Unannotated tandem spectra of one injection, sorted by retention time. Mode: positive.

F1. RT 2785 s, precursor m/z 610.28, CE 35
strong (>30%): 397.24 448.21
medium (5-30%): 195.20 236.25 365.20 368.18 398.21 436.13 449.17 577.25 578.23
weak (<5%): 174.05 192.26 196.21 224.28 336.29 337.29 348.29 366.24 369.31 380.10 404.21 413.32 434.30 437.23 559.68 591.32 592.31

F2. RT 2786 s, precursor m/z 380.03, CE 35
strong (>30%): 311.19 312.00
medium (5-30%): 310.15

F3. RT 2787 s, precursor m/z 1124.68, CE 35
strong (>30%): 1065.60 1066.58
medium (5-30%): 994.52 995.50 1038.58 1067.64 1105.56 1106.57
weak (<5%): 768.38 863.45 864.43 881.47 898.53 899.51 948.53 949.56 966.51 967.52 1022.61 1037.49 1061.67 1062.60 1095.56 1096.60 1107.59

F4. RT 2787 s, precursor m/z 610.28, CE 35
strong (>30%): 397.24 448.17
medium (5-30%): 195.23 236.18 365.26 366.26 368.23 398.26 436.10 449.22 577.28 578.29
weak (<5%): 174.27 192.25 196.19 224.18 237.18 336.20 337.22 348.13 369.25 380.12 404.12 413.21 434.24 437.25 591.22 592.24

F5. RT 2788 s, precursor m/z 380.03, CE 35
strong (>30%): 311.20 311.99
medium (5-30%): 310.18

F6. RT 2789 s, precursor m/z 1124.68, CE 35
strong (>30%): 1065.52 1066.55
medium (5-30%): 995.58 1038.59 1067.57 1105.57 1106.56
weak (<5%): 863.37 864.49 881.52 899.60 948.64 949.63 994.53 1037.58 1061.67 1062.63 1095.64 1096.57 1107.58

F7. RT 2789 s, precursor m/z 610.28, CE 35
strong (>30%): 397.22 448.13
medium (5-30%): 195.10 236.14 365.25 368.20 398.21 436.12 449.22 577.23 578.21
weak (<5%): 174.11 192.17 196.16 224.26 336.15 337.17 348.32 366.31 369.18 380.14 404.12 413.26 434.19 435.36 437.18 591.21 592.20

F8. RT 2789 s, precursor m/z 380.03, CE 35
strong (>30%): 311.14 311.92
medium (5-30%): 310.00

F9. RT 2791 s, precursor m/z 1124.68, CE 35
strong (>30%): 1065.62 1066.57
medium (5-30%): 994.54 995.54 1038.59 1105.56 1106.60
weak (<5%): 767.46 863.44 864.46 881.59 898.43 899.59 948.58 949.61 967.69 1037.57 1061.64 1062.68 1067.63 1095.67 1096.61 1107.64

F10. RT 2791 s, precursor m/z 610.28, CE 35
strong (>30%): 397.19 448.21
medium (5-30%): 195.12 236.25 365.18 366.18 368.09 398.21 436.12 449.21 577.19 578.22
weak (<5%): 174.18 192.25 196.16 224.20 336.27 337.33 348.30 354.30 369.25 380.18 404.22 413.25 434.24 437.23 591.18 592.20

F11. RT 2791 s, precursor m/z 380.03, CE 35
strong (>30%): 311.12 311.95
medium (5-30%): 310.09

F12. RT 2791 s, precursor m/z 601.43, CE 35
strong (>30%): 583.30
medium (5-30%): 182.04 189.65 193.07 207.10 213.27 220.73 221.43 233.19 249.11 261.35 263.38 286.33 287.39 311.48 356.35 361.31 375.37 379.23 391.31 393.20 427.25 429.43 491.42 507.88 509.27 526.58 565.23

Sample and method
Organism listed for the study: Spinacia oleracea
MS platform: LTQ-FT (Thermo Fisher Scientific)
This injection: tissue: leaf; cultivar: Kanaji; treatment: UV cut film; organism: Spinacia oleracea
